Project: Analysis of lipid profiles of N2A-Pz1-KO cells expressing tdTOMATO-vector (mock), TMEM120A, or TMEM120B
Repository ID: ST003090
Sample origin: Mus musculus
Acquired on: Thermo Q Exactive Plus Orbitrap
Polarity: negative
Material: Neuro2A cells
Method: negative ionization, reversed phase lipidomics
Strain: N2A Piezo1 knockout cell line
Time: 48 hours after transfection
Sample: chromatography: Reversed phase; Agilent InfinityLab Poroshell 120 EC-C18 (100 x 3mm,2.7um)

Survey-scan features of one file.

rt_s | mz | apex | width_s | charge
753 | 239.0597 | 1.3e5 | 13 | -
753 | 933.2867 | 1.0e5 | 44 | -
753 | 265.0482 | 7.7e4 | 22 | -
754 | 832.5149 | 6.2e5 | 15 | -
754 | 749.5273 | 6.2e5 | 14 | -
754 | 821.5360 | 5.2e5 | 22 | -
754 | 739.5407 | 4.6e5 | 11 | -
754 | 830.5263 | 2.4e5 | 15 | 1
754 | 815.5548 | 2.3e5 | 12 | 1
754 | 611.4087 | 1.9e5 | 11 | 1
754 | 257.2398 | 1.5e5 | 17 | -
754 | 887.5482 | 1.4e5 | 8 | -
754 | 397.3130 | 1.3e5 | 13 | -
754 | 1042.7689 | 9.0e4 | 9 | -
754 | 733.9241 | 8.9e4 | 10 | -
754 | 721.4873 | 8.0e4 | 8 | -
754 | 911.5272 | 7.9e4 | 13 | 1
754 | 299.0059 | 6.9e4 | 8 | -
754 | 288.2924 | 6.5e4 | 6 | -
755 | 1286.7681 | 3.8e5 | 12 | 1
755 | 497.3400 | 3.5e5 | 11 | 1
755 | 664.4191 | 2.9e5 | 9 | 1
755 | 900.5222 | 2.2e5 | 11 | -
755 | 1408.8363 | 2.1e5 | 10 | 1
755 | 708.4469 | 1.9e5 | 13 | -
755 | 313.0783 | 1.7e5 | 13 | -
755 | 796.5240 | 1.7e5 | 14 | -
755 | 961.7713 | 1.5e5 | 7 | -
755 | 778.5262 | 1.5e5 | 29 | -
755 | 379.2828 | 1.4e5 | 9 | -
755 | 440.3236 | 1.3e5 | 13 | -
755 | 204.0358 | 1.3e5 | 28 | -
755 | 854.4990 | 1.2e5 | 11 | -
755 | 586.5049 | 1.1e5 | 9 | -
755 | 773.5683 | 9.8e4 | 10 | -
755 | 831.4966 | 9.4e4 | 15 | -
755 | 1367.7642 | 7.7e4 | 8 | -
755 | 655.4212 | 3.2e5 | 12 | 1
755 | 417.2985 | 2.5e5 | 10 | 1
755 | 226.0576 | 2.4e5 | 30 | -
755 | 942.5447 | 2.1e5 | 18 | -
755 | 739.4887 | 1.9e5 | 16 | -
755 | 1226.7485 | 1.3e5 | 11 | -
755 | 636.3881 | 1.3e5 | 9 | -
755 | 680.4156 | 9.2e4 | 5 | -
755 | 1658.0746 | 6.9e4 | 17 | -
756 | 1205.7532 | 1.8e5 | 11 | -
756 | 722.4973 | 1.7e5 | 7 | -
756 | 946.0156 | 1.4e5 | 10 | -
756 | 638.4273 | 9.4e4 | 11 | -
756 | 880.5357 | 7.7e4 | 8 | -
756 | 613.4053 | 7.0e4 | 7 | -
756 | 794.4732 | 7.0e4 | 7 | -
756 | 982.5254 | 6.9e4 | 8 | -
757 | 847.5370 | 5.5e5 | 14 | 1
757 | 1285.7648 | 5.4e5 | 11 | -
757 | 911.5533 | 5.2e5 | 18 | 1
757 | 795.5201 | 3.9e5 | 12 | -
757 | 361.2573 | 2.5e5 | 30 | 1
757 | 441.3199 | 2.3e5 | 13 | 1
757 | 712.4701 | 2.3e5 | 11 | -
757 | 867.5418 | 2.3e5 | 18 | 1
757 | 862.5467 | 1.8e5 | 12 | -
757 | 799.5341 | 1.7e5 | 9 | -
757 | 960.7677 | 1.6e5 | 12 | -
757 | 958.5219 | 1.5e5 | 13 | 2
757 | 785.5359 | 1.2e5 | 22 | -
757 | 823.5370 | 1.2e5 | 8 | -
757 | 936.5554 | 1.1e5 | 23 | -
757 | 837.2814 | 9.4e4 | 16 | -
757 | 1561.0308 | 9.1e4 | 4 | -
757 | 734.4255 | 7.4e4 | 11 | -
758 | 397.3322 | 3.9e5 | 12 | 1
758 | 819.5407 | 3.0e5 | 13 | -
758 | 465.3070 | 2.7e5 | 28 | -
758 | 453.4061 | 2.5e5 | 12 | -
758 | 748.4778 | 2.5e5 | 9 | -
758 | 857.5459 | 2.2e5 | 12 | -
758 | 1225.7452 | 1.7e5 | 9 | -
758 | 773.5729 | 1.1e5 | 10 | 1
758 | 840.5553 | 9.8e4 | 19 | -
758 | 1548.0727 | 7.9e4 | 7 | -
758 | 267.1437 | 7.6e4 | 22 | -
759 | 871.5371 | 5.5e5 | 13 | 1
759 | 937.5417 | 3.1e5 | 12 | -
759 | 718.5035 | 1.9e5 | 14 | 1
759 | 920.5498 | 1.6e5 | 14 | -
759 | 693.4917 | 1.1e5 | 13 | -
759 | 1451.0354 | 1.1e5 | 18 | -
759 | 640.6247 | 7.9e4 | 8 | -
759 | 945.5147 | 7.9e4 | 9 | -
759 | 714.4671 | 7.0e4 | 8 | -
760 | 796.5729 | 2.2e5 | 11 | 1
760 | 925.5443 | 1.2e5 | 10 | -
760 | 1206.7560 | 1.2e5 | 8 | 1
760 | 206.0070 | 8.2e4 | 16 | -
760 | 779.5291 | 7.6e4 | 15 | -
760 | 993.5582 | 6.6e4 | 8 | -
760 | 225.1496 | 6.2e4 | 18 | -
760 | 1396.8279 | 6.2e4 | 4 | -
760 | 941.5418 | 4.2e5 | 18 | -
760 | 842.5761 | 2.1e5 | 9 | -
760 | 364.3219 | 1.7e5 | 8 | -
760 | 668.4774 | 1.7e5 | 10 | -
760 | 324.2987 | 1.6e5 | 12 | -
760 | 820.5434 | 1.6e5 | 12 | -
760 | 821.5814 | 1.2e5 | 13 | -
760 | 745.5500 | 1.1e5 | 6 | -
760 | 478.3182 | 1.1e5 | 30 | -
760 | 713.4732 | 9.6e4 | 10 | -
760 | 777.5483 | 9.2e4 | 15 | -
760 | 727.4540 | 8.8e4 | 14 | -
760 | 1023.5426 | 7.5e4 | 16 | -
760 | 853.5245 | 7.5e4 | 8 | -
760 | 894.3057 | 7.3e4 | 18 | -
760 | 879.5410 | 7.0e4 | 13 | -
760 | 953.5408 | 6.2e4 | 6 | -
760 | 299.0060 | 6.1e4 | 6 | -
761 | 839.5520 | 3.0e5 | 29 | -
761 | 937.5671 | 1.9e5 | 15 | -
761 | 360.2609 | 1.5e5 | 32 | -
761 | 938.5450 | 1.4e5 | 13 | -
761 | 830.4969 | 1.4e5 | 10 | -
761 | 822.5342 | 1.2e5 | 18 | -
761 | 923.5742 | 1.1e5 | 7 | -
761 | 811.5273 | 1.0e5 | 8 | -
761 | 921.5537 | 8.8e4 | 18 | -
761 | 959.5261 | 8.7e4 | 12 | -
761 | 646.4065 | 8.3e4 | 11 | -
761 | 806.5570 | 7.0e4 | 13 | -
761 | 389.2695 | 6.2e4 | 21 | -
762 | 785.5190 | 3.6e5 | 18 | -
762 | 893.5574 | 2.4e5 | 7 | 1
762 | 257.2395 | 1.5e5 | 7 | -
762 | 454.4093 | 7.1e4 | 11 | -
762 | 1019.5455 | 7.0e4 | 11 | -
762 | 774.4924 | 6.2e4 | 8 | -
763 | 841.5724 | 4.8e5 | 10 | -
763 | 227.0540 | 4.4e5 | 42 | -
763 | 692.4884 | 3.0e5 | 12 | -
763 | 999.5428 | 2.0e5 | 7 | -
763 | 804.5413 | 1.0e5 | 20 | -
763 | 735.5218 | 1.0e5 | 11 | -
763 | 634.4451 | 7.7e4 | 12 | -
763 | 843.5776 | 7.5e4 | 10 | -
764 | 951.5619 | 2.0e5 | 11 | 1
764 | 935.5521 | 1.9e5 | 32 | -
764 | 803.5079 | 1.1e5 | 8 | -
764 | 696.4700 | 7.0e4 | 4 | -
765 | 845.5383 | 4.5e5 | 13 | 1
765 | 1123.7141 | 3.1e5 | 9 | 1
765 | 847.5546 | 1.8e5 | 15 | 1
765 | 593.1219 | 1.5e5 | 8 | -
765 | 672.4688 | 1.5e5 | 13 | -
765 | 979.5564 | 7.5e4 | 8 | -
765 | 897.5522 | 3.9e5 | 11 | 1
765 | 926.5372 | 1.7e5 | 10 | 1
765 | 809.5762 | 1.3e5 | 8 | -
765 | 482.2543 | 1.3e5 | 27 | -
765 | 986.7828 | 1.1e5 | 14 | 1
765 | 938.5711 | 9.9e4 | 18 | -
765 | 912.5300 | 8.8e4 | 5 | -
766 | 501.3582 | 2.4e5 | 11 | -
766 | 1063.6910 | 1.8e5 | 7 | 1
766 | 746.5062 | 1.8e5 | 14 | -
766 | 744.5191 | 1.7e5 | 14 | -
766 | 792.5205 | 1.7e5 | 13 | -
766 | 865.5051 | 1.5e5 | 9 | -
766 | 695.4672 | 1.4e5 | 8 | -
766 | 881.5557 | 1.3e5 | 13 | -
766 | 794.5566 | 1.3e5 | 12 | -
766 | 1193.7171 | 1.2e5 | 10 | -
766 | 920.5134 | 9.6e4 | 16 | -
766 | 623.3760 | 9.5e4 | 7 | -
766 | 1567.0667 | 8.7e4 | 5 | -
766 | 929.5394 | 7.3e4 | 6 | -
767 | 1610.0691 | 2.0e5 | 7 | 1
767 | 408.2987 | 1.3e5 | 11 | -
767 | 1234.7430 | 1.2e5 | 10 | -
767 | 905.5587 | 1.1e5 | 28 | -
767 | 766.5629 | 1.1e5 | 9 | -
767 | 830.5735 | 9.4e4 | 10 | -
767 | 1465.0336 | 8.7e4 | 8 | 1
767 | 1452.0383 | 8.7e4 | 18 | -
767 | 594.1219 | 8.6e4 | 8 | -
767 | 1632.0503 | 8.2e4 | 4 | 1
767 | 946.5323 | 7.9e4 | 4 | -
767 | 215.3907 | 7.8e4 | 12 | -
767 | 473.2823 | 7.1e4 | 5 | -
767 | 744.6026 | 6.8e4 | 6 | -
768 | 1025.5587 | 3.8e5 | 11 | 1
768 | 671.4651 | 3.8e5 | 15 | -
768 | 1724.1040 | 2.4e5 | 8 | -
768 | 765.5062 | 1.9e5 | 18 | 1
768 | 738.4854 | 1.9e5 | 13 | -
768 | 427.0536 | 1.4e5 | 17 | -
768 | 911.5267 | 1.1e5 | 9 | -
768 | 1539.0473 | 1.0e5 | 11 | 1
768 | 842.5205 | 1.0e5 | 10 | -
768 | 775.5130 | 9.8e4 | 10 | -
768 | 362.3143 | 9.3e4 | 7 | -
768 | 425.3634 | 8.2e4 | 21 | -
768 | 860.7493 | 6.2e4 | 4 | -
769 | 1565.0621 | 2.2e5 | 11 | 1
769 | 859.6074 | 1.8e5 | 17 | -
769 | 721.4826 | 1.7e5 | 16 | -
769 | 1005.5717 | 1.1e5 | 7 | -
769 | 439.4155 | 9.7e4 | 15 | -
769 | 683.1739 | 9.0e4 | 8 | -
769 | 1747.0908 | 8.4e4 | 7 | -
770 | 787.5514 | 4.9e5 | 13 | -
770 | 407.2954 | 4.3e5 | 11 | -
770 | 808.5728 | 2.4e5 | 9 | -
770 | 864.5021 | 2.4e5 | 9 | -
770 | 822.5879 | 2.2e5 | 13 | 1
770 | 605.4547 | 2.0e5 | 10 | -
770 | 622.3727 | 1.5e5 | 16 | -
770 | 991.5565 | 1.5e5 | 21 | 1
770 | 232.9753 | 1.3e5 | 29 | -
770 | 705.5085 | 1.1e5 | 13 | -
770 | 1646.0582 | 1.1e5 | 7 | -
770 | 650.4036 | 1.0e5 | 13 | -
770 | 666.3986 | 9.3e4 | 13 | -
770 | 1464.0304 | 9.2e4 | 11 | -
770 | 346.1770 | 9.0e4 | 6 | -
770 | 1638.0889 | 7.8e4 | 7 | -
770 | 1749.1082 | 5.9e5 | 7 | 1
770 | 564.3441 | 4.0e5 | 13 | 1
770 | 361.3110 | 3.0e5 | 13 | -
770 | 765.5402 | 2.4e5 | 11 | 1
770 | 1589.0599 | 2.2e5 | 10 | 1
770 | 1634.0666 | 1.6e5 | 11 | -
770 | 293.1792 | 1.2e5 | 33 | -
770 | 665.5031 | 9.9e4 | 6 | -
770 | 327.1804 | 9.5e4 | 10 | -
770 | 1672.0721 | 8.0e4 | 13 | -
770 | 467.3029 | 7.7e4 | 18 | -
771 | 1772.1004 | 3.6e5 | 10 | 1
771 | 1647.0717 | 2.8e5 | 8 | 1
771 | 1771.0885 | 1.4e5 | 11 | -
771 | 221.3907 | 1.2e5 | 12 | -
771 | 886.3907 | 9.9e4 | 10 | -
771 | 740.4823 | 9.1e4 | 8 | -
771 | 1030.5748 | 8.6e4 | 11 | -
771 | 512.9853 | 6.5e4 | 6 | -
771 | 221.6415 | 6.2e4 | 4 | -
772 | 1725.1085 | 1.9e5 | 15 | -
772 | 886.5941 | 1.6e5 | 6 | -
772 | 257.2397 | 1.5e5 | 38 | -
772 | 919.5099 | 1.5e5 | 16 | -
772 | 1323.3050 | 1.4e5 | 19 | -
772 | 569.4535 | 1.4e5 | 11 | -
772 | 722.4853 | 1.2e5 | 10 | -
772 | 970.5310 | 1.2e5 | 12 | 1
772 | 1623.0638 | 1.1e5 | 14 | 1
772 | 502.3614 | 1.0e5 | 9 | -
772 | 762.2477 | 1.0e5 | 7 | -
772 | 579.3937 | 9.1e4 | 18 | -
772 | 1131.5620 | 9.0e4 | 5 | -
772 | 609.9020 | 8.7e4 | 18 | -
772 | 349.3109 | 8.6e4 | 7 | -
772 | 930.5629 | 8.3e4 | 9 | -
772 | 316.2539 | 7.5e4 | 6 | -
773 | 834.3051 | 6.6e5 | 22 | 1
773 | 734.9318 | 5.4e5 | 12 | 2
773 | 351.3266 | 4.5e5 | 17 | 1
773 | 1748.1047 | 4.4e5 | 8 | -
773 | 1049.5576 | 4.2e5 | 11 | 1
773 | 566.4788 | 3.2e5 | 11 | 1
773 | 731.5241 | 2.6e5 | 12 | 1
773 | 1794.0834 | 1.4e5 | 8 | 1
773 | 795.5405 | 1.4e5 | 12 | -
773 | 1751.1160 | 1.1e5 | 11 | -
773 | 1746.0840 | 1.1e5 | 10 | -
773 | 445.3685 | 1.1e5 | 10 | -
773 | 650.3270 | 9.1e4 | 9 | -
773 | 369.3371 | 8.2e4 | 8 | -
774 | 1635.0703 | 1.7e5 | 10 | 1
774 | 1413.8609 | 1.1e5 | 11 | -
774 | 461.3422 | 1.0e5 | 18 | -
774 | 621.4018 | 1.0e5 | 19 | -
774 | 788.9767 | 9.2e4 | 18 | -
774 | 884.7132 | 8.6e4 | 8 | -
775 | 1674.0907 | 2.0e5 | 9 | 1
775 | 837.2813 | 1.7e5 | 9 | -
775 | 1770.0855 | 1.4e5 | 12 | -
775 | 1660.0919 | 1.3e5 | 10 | 1
775 | 1650.0910 | 1.0e5 | 15 | -
775 | 211.0976 | 9.3e4 | 10 | -
775 | 891.5195 | 8.3e4 | 7 | -
775 | 566.4426 | 5.7e5 | 12 | -
775 | 885.5172 | 3.2e5 | 14 | -
775 | 394.3019 | 2.9e5 | 11 | -
775 | 372.3164 | 2.9e5 | 11 | 1
775 | 326.1875 | 2.1e5 | 25 | -
775 | 660.4602 | 2.1e5 | 13 | -
775 | 1615.0738 | 1.8e5 | 6 | 1
775 | 1721.0826 | 1.5e5 | 10 | 1
775 | 1698.0893 | 1.5e5 | 12 | 1
775 | 943.5133 | 1.4e5 | 14 | -
775 | 852.5642 | 1.3e5 | 15 | -
775 | 223.0283 | 1.3e5 | 15 | -
775 | 822.5388 | 1.2e5 | 7 | -
775 | 298.1562 | 1.1e5 | 13 | -
775 | 293.1757 | 1.0e5 | 25 | -
775 | 433.3322 | 9.4e4 | 9 | -
775 | 794.5942 | 9.2e4 | 8 | -
776 | 797.5358 | 6.2e5 | 11 | -
776 | 845.5584 | 2.3e5 | 14 | -
776 | 1209.7755 | 2.3e5 | 9 | 1
776 | 994.5757 | 2.1e5 | 8 | -
776 | 1029.5716 | 1.7e5 | 9 | -
776 | 820.5726 | 1.1e5 | 11 | -
776 | 935.5679 | 1.1e5 | 14 | -
776 | 860.6112 | 1.1e5 | 20 | -
776 | 475.3015 | 1.1e5 | 5 | -
776 | 267.1436 | 9.9e4 | 12 | -
776 | 288.9942 | 7.4e4 | 5 | -
777 | 722.5352 | 5.0e5 | 10 | 1
777 | 499.4001 | 3.7e5 | 12 | 1
777 | 627.5681 | 3.1e5 | 11 | -
777 | 407.2834 | 2.6e5 | 9 | -
777 | 890.5167 | 1.6e5 | 11 | -
777 | 791.5562 | 1.4e5 | 8 | -
777 | 949.5867 | 1.1e5 | 13 | -
777 | 421.2989 | 1.0e5 | 10 | -
778 | 832.5134 | 4.9e5 | 12 | -
778 | 416.3235 | 4.9e5 | 11 | -
778 | 920.6333 | 4.5e5 | 8 | 1
778 | 567.4460 | 2.3e5 | 13 | -
778 | 938.5165 | 1.7e5 | 9 | 1
778 | 311.2880 | 1.6e5 | 8 | -
778 | 1775.1165 | 1.5e5 | 13 | -
778 | 697.4825 | 1.4e5 | 14 | -
778 | 459.3667 | 1.3e5 | 17 | -
778 | 551.5401 | 8.9e4 | 7 | -
778 | 1289.7726 | 8.5e4 | 7 | -
778 | 1119.7174 | 7.9e4 | 4 | -
778 | 311.4704 | 7.8e4 | 8 | -
779 | 707.5243 | 4.8e5 | 12 | -
779 | 1436.8665 | 3.1e5 | 9 | 1
779 | 473.3835 | 2.9e5 | 14 | -
779 | 857.5569 | 2.6e5 | 11 | -
779 | 993.5720 | 2.5e5 | 13 | -
779 | 825.5675 | 2.3e5 | 13 | -
779 | 1135.7122 | 2.1e5 | 13 | 1
779 | 1673.0842 | 1.7e5 | 12 | -
779 | 748.4430 | 1.5e5 | 7 | -
779 | 595.5669 | 1.5e5 | 9 | -
779 | 623.5985 | 1.5e5 | 6 | -
779 | 850.5842 | 1.1e5 | 11 | -
780 | 1208.7724 | 6.5e5 | 11 | -
780 | 848.5486 | 4.3e5 | 10 | -
780 | 824.5465 | 3.9e5 | 8 | -
780 | 798.5395 | 2.7e5 | 9 | -
780 | 411.3478 | 1.9e5 | 27 | -
780 | 883.5710 | 1.5e5 | 12 | 1
780 | 371.3165 | 1.1e5 | 10 | -
780 | 791.5217 | 9.8e4 | 13 | -
780 | 848.6064 | 9.6e4 | 6 | -
780 | 554.4792 | 8.4e4 | 8 | -
780 | 935.2569 | 7.5e4 | 7 | -
780 | 280.2363 | 7.2e4 | 13 | -
780 | 692.4523 | 3.5e5 | 10 | 1
780 | 579.5355 | 2.6e5 | 9 | -
780 | 471.4418 | 2.2e5 | 13 | -
780 | 871.5542 | 2.0e5 | 13 | -
780 | 1463.8840 | 1.7e5 | 13 | -
780 | 471.3670 | 1.5e5 | 8 | -
780 | 940.5330 | 1.2e5 | 9 | -
780 | 449.3611 | 1.0e5 | 5 | -
780 | 420.3176 | 8.9e4 | 8 | -
780 | 389.2695 | 7.9e4 | 11 | -
781 | 868.5863 | 2.9e5 | 16 | -
781 | 736.4778 | 2.5e5 | 11 | 1
781 | 846.5617 | 1.8e5 | 14 | -
781 | 959.5293 | 1.8e5 | 12 | 2
781 | 770.5362 | 1.3e5 | 14 | -
781 | 297.2434 | 1.2e5 | 44 | -
781 | 796.5130 | 1.2e5 | 8 | -
781 | 486.8974 | 9.5e4 | 33 | -
781 | 972.5818 | 7.9e4 | 7 | -
781 | 813.5681 | 7.6e4 | 5 | -
781 | 851.5865 | 7.1e4 | 7 | -
782 | 686.4778 | 5.4e5 | 13 | 1
782 | 409.3111 | 2.9e5 | 11 | -
782 | 708.5280 | 2.0e5 | 13 | -
782 | 760.9492 | 1.6e5 | 12 | -
782 | 479.3226 | 1.5e5 | 35 | -
782 | 668.6560 | 1.4e5 | 13 | -
782 | 729.4698 | 8.9e4 | 8 | -
782 | 773.5837 | 8.5e4 | 8 | -
782 | 609.9022 | 8.0e4 | 5 | -
782 | 211.1339 | 7.5e4 | 39 | -
782 | 283.2279 | 7.5e4 | 5 | -
783 | 775.5362 | 5.3e5 | 10 | -
783 | 443.3356 | 4.2e5 | 11 | 1
783 | 399.3286 | 4.1e5 | 9 | 1
783 | 687.5349 | 4.0e5 | 7 | -
783 | 419.3141 | 3.7e5 | 10 | -
